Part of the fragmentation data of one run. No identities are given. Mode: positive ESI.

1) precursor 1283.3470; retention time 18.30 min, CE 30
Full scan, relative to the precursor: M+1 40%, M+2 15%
91.058=220,
149.045=619,
167.055=769,
169.052=291,
221.084=442,
223.080=254,
225.042=759,
226.042=328,
227.039=431,
239.094=999,
240.095=490,
241.091=615,
285.009=399,
286.009=245,
287.006=329,
299.061=869,
300.061=628,
301.058=815,
302.058=367,
355.069=326,
356.070=306,
357.067=454,
358.067=242,
359.028=456,
360.028=416,
361.025=654,
362.025=366,
363.022=219

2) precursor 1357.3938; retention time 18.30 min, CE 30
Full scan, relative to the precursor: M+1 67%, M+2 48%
97.076=999,
98.080=58,
210.353=48

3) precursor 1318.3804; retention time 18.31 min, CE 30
173.132=999,
231.194=478,
330.225=477,
477.802=457,
699.924=821,
766.516=478

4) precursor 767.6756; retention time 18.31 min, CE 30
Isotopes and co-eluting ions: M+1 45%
83.061=999,
211.017=221,
384.325=47,
386.341=56

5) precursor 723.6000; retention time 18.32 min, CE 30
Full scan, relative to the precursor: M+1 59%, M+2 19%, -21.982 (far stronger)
59.061=19,
83.934=14,
122.927=15,
215.108=16,
249.197=14,
290.833=16,
380.657=18,
495.266=28,
707.729=39,
707.801=34,
723.599=999

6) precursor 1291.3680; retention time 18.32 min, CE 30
91.058=196,
117.863=98,
149.045=434,
167.055=475,
204.233=103,
211.168=97,
221.085=332,
225.042=588,
239.094=999,
240.097=135,
281.052=118,
285.009=419,
299.061=882,
300.062=243,
344.977=139,
355.069=353,
359.028=669,
360.029=208,
383.357=111,
647.352=138,
701.620=314

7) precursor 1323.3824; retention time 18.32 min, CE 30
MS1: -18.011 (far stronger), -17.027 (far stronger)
110.120=584,
270.718=584,
297.700=643,
501.732=528,
661.613=645,
708.668=999,
708.740=912

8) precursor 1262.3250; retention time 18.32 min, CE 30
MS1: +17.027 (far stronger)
91.058=277,
149.045=497,
167.055=747,
221.084=372,
222.084=92,
225.042=658,
226.042=188,
227.022=98,
227.039=114,
239.094=951,
240.095=275,
241.091=156,
281.051=153,
285.009=484,
286.009=190,
287.006=122,
299.061=999,
300.061=436,
301.058=262,
341.017=85,
344.975=179,
345.975=89,
355.069=318,
356.070=193,
357.067=137,
359.028=588,
360.028=325,
361.025=214

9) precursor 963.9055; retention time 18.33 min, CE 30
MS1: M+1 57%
100.112=388,
364.357=248,
381.355=41,
381.383=999,
645.627=355

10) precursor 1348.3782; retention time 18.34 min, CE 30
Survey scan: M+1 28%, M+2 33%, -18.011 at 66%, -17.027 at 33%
155.911=721,
362.131=634,
384.325=999,
440.655=590,
569.553=609,
997.743=657,
1326.848=715

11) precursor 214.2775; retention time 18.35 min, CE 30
70.091=195,
95.086=382,
122.026=225,
161.932=207,
190.987=178,
191.024=999

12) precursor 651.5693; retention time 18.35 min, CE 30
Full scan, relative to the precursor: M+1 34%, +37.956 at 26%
57.070=157,
69.045=479,
73.047=283,
75.026=140,
91.058=558,
149.044=186,
161.819=175,
167.055=459,
225.042=206,
239.095=313,
359.028=279,
363.145=149,
519.395=143,
543.967=158,
651.577=999

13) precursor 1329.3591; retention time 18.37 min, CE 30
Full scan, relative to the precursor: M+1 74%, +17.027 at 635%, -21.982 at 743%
155.818=125,
201.096=129,
212.010=193,
212.020=999,
400.736=138,
436.508=139,
522.555=135,
557.488=120,
643.199=134,
818.182=139,
861.498=130,
1081.918=131,
1163.442=138

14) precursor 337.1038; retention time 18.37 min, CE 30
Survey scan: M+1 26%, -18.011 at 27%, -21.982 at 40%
140.010=192,
211.931=301,
211.945=999,
296.736=138,
312.271=174,
337.104=403

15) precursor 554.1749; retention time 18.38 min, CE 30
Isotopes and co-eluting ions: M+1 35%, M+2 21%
55.977=403,
92.951=488,
206.189=478,
213.003=497,
223.063=952,
235.962=495,
252.860=547,
296.846=505,
299.060=460,
355.069=999,
380.753=527,
450.413=491,
535.007=431,
538.467=505

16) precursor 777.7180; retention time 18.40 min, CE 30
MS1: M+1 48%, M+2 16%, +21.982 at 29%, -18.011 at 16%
97.076=999,
364.356=55,
381.382=112,
645.631=41

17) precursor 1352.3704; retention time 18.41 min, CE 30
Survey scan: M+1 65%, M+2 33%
149.045=458,
167.055=671,
211.783=262,
221.084=431,
225.042=751,
226.043=127,
227.022=149,
227.040=80,
239.094=969,
240.094=175,
241.092=101,
268.979=85,
281.050=178,
285.009=477,
286.009=115,
299.061=999,
300.061=276,
301.058=142,
341.018=62,
344.976=125,
355.069=463,
356.070=133,
357.068=114,
359.028=649,
360.028=245,
361.024=169,
415.036=76,
418.995=80

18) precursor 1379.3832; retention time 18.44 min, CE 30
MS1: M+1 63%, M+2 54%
108.929=774,
221.803=810,
288.256=796,
293.049=886,
683.660=913,
1366.822=999

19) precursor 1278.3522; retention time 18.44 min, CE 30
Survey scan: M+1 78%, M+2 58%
91.058=210,
149.045=387,
167.055=568,
221.084=362,
222.085=57,
225.042=711,
226.042=125,
227.022=90,
227.040=56,
239.094=999,
240.095=147,
241.091=109,
281.051=129,
285.009=441,
286.009=99,
287.007=75,
299.061=929,
300.061=243,
301.058=156,
341.017=99,
344.976=156,
355.069=392,
356.070=134,
357.067=84,
359.028=632,
360.028=274,
361.025=132,
415.038=81

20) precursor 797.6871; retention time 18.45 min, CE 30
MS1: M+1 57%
97.076=999

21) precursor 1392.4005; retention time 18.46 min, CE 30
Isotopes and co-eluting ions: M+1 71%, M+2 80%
125.023=562,
155.194=573,
163.927=526,
177.013=582,
249.782=533,
258.000=543,
329.212=592,
482.229=601,
483.939=627,
623.356=619,
635.078=583,
710.668=999

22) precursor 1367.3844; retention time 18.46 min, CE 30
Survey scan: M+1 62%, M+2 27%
94.945=303,
149.045=568,
158.082=313,
165.015=299,
167.055=697,
197.060=302,
221.085=368,
225.043=789,
239.095=999,
285.009=431,
285.335=304,
299.061=972,
329.002=307,
359.028=569,
361.024=555,
458.147=328,
702.833=787,
820.143=409,
855.072=381,
1008.430=430

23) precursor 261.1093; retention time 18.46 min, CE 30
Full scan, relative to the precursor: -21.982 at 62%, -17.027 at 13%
97.865=191,
155.070=408,
163.042=224,
173.080=699,
213.228=848,
213.243=498,
261.109=999

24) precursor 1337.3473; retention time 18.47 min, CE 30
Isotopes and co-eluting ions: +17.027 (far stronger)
149.045=588,
167.055=797,
169.052=88,
213.763=131,
221.084=375,
222.084=130,
223.081=90,
225.042=771,
226.042=176,
227.022=90,
227.039=183,
239.094=999,
240.095=305,
241.091=220,
281.050=130,
285.009=466,
286.009=159,
287.006=125,
299.061=961,
300.061=375,
301.058=340,
344.975=171,
355.070=337,
356.069=167,
357.067=154,
359.028=554,
360.028=300,
361.025=370

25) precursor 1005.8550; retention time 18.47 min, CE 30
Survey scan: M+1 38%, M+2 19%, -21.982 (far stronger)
111.052=74,
115.158=90,
167.056=86,
292.686=78,
319.075=98,
554.702=99,
617.800=79,
702.650=183,
705.590=618,
707.411=108,
1005.853=999

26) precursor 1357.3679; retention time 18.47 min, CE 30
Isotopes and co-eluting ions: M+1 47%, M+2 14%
149.045=534,
151.041=194,
167.055=777,
169.052=266,
221.084=440,
223.080=205,
225.042=799,
226.042=342,
227.039=429,
239.094=999,
240.095=501,
241.091=519,
285.009=384,
286.009=224,
287.006=322,
299.061=854,
300.061=541,
301.058=761,
302.058=274,
355.069=343,
356.070=286,
357.067=418,
358.067=222,
359.027=485,
360.028=418,
361.025=668,
362.025=333,
363.023=191

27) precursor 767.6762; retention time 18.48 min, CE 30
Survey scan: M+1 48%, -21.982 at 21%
83.061=999,
386.341=74

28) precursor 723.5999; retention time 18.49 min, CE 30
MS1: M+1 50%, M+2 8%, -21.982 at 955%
59.061=17,
63.952=13,
73.951=14,
83.061=17,
95.086=20,
100.112=16,
165.123=16,
252.310=15,
476.346=18,
495.267=40,
545.941=17,
701.441=32,
723.599=999

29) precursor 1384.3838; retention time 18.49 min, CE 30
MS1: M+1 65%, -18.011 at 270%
183.118=68,
210.022=379,
210.034=999,
284.795=82,
323.134=87,
360.381=92,
549.496=87,
639.057=84,
770.841=70,
791.460=85,
921.429=89,
1302.938=88

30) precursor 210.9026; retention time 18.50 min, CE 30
72.995=187,
97.878=195,
102.916=227,
105.034=412,
110.009=295,
128.019=999,
147.050=340,
149.060=760,
169.034=254,
170.066=265,
174.079=207

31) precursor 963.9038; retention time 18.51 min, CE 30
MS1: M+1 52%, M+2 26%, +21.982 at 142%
100.112=419,
364.357=285,
381.383=999,
645.628=362,
700.234=42

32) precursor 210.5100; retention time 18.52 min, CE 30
128.019=504,
149.060=267,
168.076=999,
193.134=302

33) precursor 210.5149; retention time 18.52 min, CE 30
51.047=270,
56.999=244,
128.019=300,
147.050=368,
149.059=290,
150.198=278,
168.076=999,
193.133=375,
193.776=287,
203.181=328

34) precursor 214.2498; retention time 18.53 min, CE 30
55.926=168,
61.941=165,
64.973=152,
95.086=282,
100.928=148,
149.056=155,
161.132=222,
191.023=999,
209.868=224,
214.252=259

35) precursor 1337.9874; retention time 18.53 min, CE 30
149.045=531,
151.042=113,
167.055=805,
168.055=125,
169.052=130,
221.084=374,
222.084=118,
225.042=734,
226.042=233,
227.039=244,
239.094=999,
240.095=324,
241.090=220,
281.051=138,
285.009=460,
286.009=263,
287.006=256,
299.061=922,
300.061=425,
301.057=386,
344.974=171,
355.068=270,
356.070=168,
357.066=171,
359.027=484,
360.028=365,
361.025=381,
362.025=152

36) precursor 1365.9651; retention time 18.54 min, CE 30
149.045=347,
167.055=496,
174.902=144,
221.084=340,
225.043=732,
227.021=169,
227.279=155,
239.094=999,
240.094=199,
268.038=147,
285.009=401,
286.010=181,
299.061=704,
355.068=359,
357.066=188,
359.028=540,
360.025=188,
485.006=195,
709.703=334,
709.774=237,
836.788=174

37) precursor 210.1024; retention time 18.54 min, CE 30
111.983=167,
168.076=999,
174.153=184,
175.193=170

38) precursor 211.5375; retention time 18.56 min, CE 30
86.993=296,
89.060=462,
105.034=306,
105.958=228,
110.008=261,
123.014=276,
123.040=240,
128.019=999,
147.050=448,
149.059=780,
189.124=278,
195.123=329

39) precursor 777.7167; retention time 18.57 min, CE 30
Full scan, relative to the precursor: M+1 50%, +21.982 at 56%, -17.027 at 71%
97.076=999,
603.104=44,
709.145=72,
709.211=72

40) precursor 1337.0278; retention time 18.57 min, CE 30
149.045=512,
167.055=830,
168.055=98,
169.052=104,
221.084=440,
222.084=124,
225.042=837,
226.042=192,
227.022=124,
227.039=167,
239.094=999,
240.095=290,
241.091=262,
281.051=157,
285.009=536,
286.009=212,
287.006=199,
299.061=934,
300.061=415,
301.058=367,
341.017=97,
344.975=153,
355.069=360,
356.070=179,
357.067=189,
359.027=651,
360.028=347,
361.025=390

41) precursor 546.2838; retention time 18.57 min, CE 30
91.055=417,
107.050=366,
130.173=327,
133.065=999,
181.085=341,
189.198=288,
347.765=317,
373.838=306

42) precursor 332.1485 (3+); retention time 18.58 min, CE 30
76.360=50,
106.766=61,
116.934=50,
124.291=51,
142.385=50,
149.059=999,
161.084=58,
161.844=50,
211.993=81,
212.004=293,
212.018=169,
217.098=48,
225.135=50,
228.781=52,
302.565=100,
339.924=53,
355.130=49,
472.828=48,
638.737=48,
641.055=71

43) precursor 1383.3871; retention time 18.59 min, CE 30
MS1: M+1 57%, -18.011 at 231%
107.014=86,
130.834=95,
210.177=999,
210.190=461,
215.891=83,
280.906=88,
285.010=97,
292.270=91,
299.059=96,
467.053=93,
588.597=90,
637.846=99,
648.416=117,
708.104=100,
814.864=89,
1023.107=103

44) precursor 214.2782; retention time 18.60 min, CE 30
95.086=99,
98.130=96,
161.989=99,
179.106=95,
191.024=595,
200.018=85,
210.019=999,
210.031=308

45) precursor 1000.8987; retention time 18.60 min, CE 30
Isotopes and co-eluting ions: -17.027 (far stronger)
76.970=87,
105.070=84,
145.957=84,
155.078=100,
210.113=393,
210.126=999,
304.734=92,
355.300=124,
360.302=83,
384.326=878,
385.327=172,
401.352=184,
451.147=102,
577.182=102,
655.474=96,
665.781=113

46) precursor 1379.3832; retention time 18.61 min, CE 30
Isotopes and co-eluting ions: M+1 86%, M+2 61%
149.045=293,
167.055=495,
200.791=165,
212.968=999,
225.043=283,
239.094=384,
241.122=205,
285.009=537,
298.028=151,
299.061=568,
316.189=146,
317.952=146,
326.332=160,
341.017=200,
355.069=432,
359.028=708,
360.028=173,
445.689=155,
482.324=151,
505.543=162,
598.261=167,
788.577=201

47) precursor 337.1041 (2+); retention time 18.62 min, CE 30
50.576=93,
51.765=106,
61.021=100,
97.421=89,
103.443=106,
114.204=90,
115.404=94,
116.589=100,
126.465=110,
146.114=97,
192.673=93,
197.932=109,
211.044=273,
211.056=999,
253.231=108,
302.549=144,
302.568=158,
311.215=115,
337.104=525,
363.072=127,
423.987=109,
477.085=102,
591.065=100

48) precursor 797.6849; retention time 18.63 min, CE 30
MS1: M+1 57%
97.076=999

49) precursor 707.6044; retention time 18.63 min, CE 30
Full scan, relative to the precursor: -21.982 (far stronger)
69.045=100,
79.014=43,
109.101=45,
291.954=49,
323.396=47,
368.165=50,
707.602=999

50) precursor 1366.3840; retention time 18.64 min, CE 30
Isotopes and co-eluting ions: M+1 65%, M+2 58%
130.993=108,
149.045=330,
167.055=410,
221.084=312,
225.043=518,
226.043=130,
227.022=143,
239.094=999,
240.095=157,
281.051=123,
285.009=271,
286.009=131,
299.061=778,
300.061=194,
300.720=114,
344.975=162,
355.070=366,
356.070=131,
359.028=339,
360.028=193,
497.203=127,
604.073=116,
606.168=117,
711.316=304,
771.530=107,
1005.312=138,
1030.382=107,
1169.587=140

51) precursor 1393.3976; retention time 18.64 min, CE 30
117.058=532,
171.140=535,
182.143=603,
194.169=560,
265.147=649,
401.386=618,
495.338=782,
699.899=999,
878.856=711,
928.175=722,
962.626=686

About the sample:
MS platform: Thermo Q Exactive HF-X Orbitrap
Run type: pooled QC
Method: reversed phase C30, polarity switching
Run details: sec fraction: QC Pool; chromatography: Reversed phase; Thermo Accucore C30 (150 x 2.1 mm, 2.6 µm); sample source: Plasma VLDL Fraction; material: Blood (plasma)
Dataset: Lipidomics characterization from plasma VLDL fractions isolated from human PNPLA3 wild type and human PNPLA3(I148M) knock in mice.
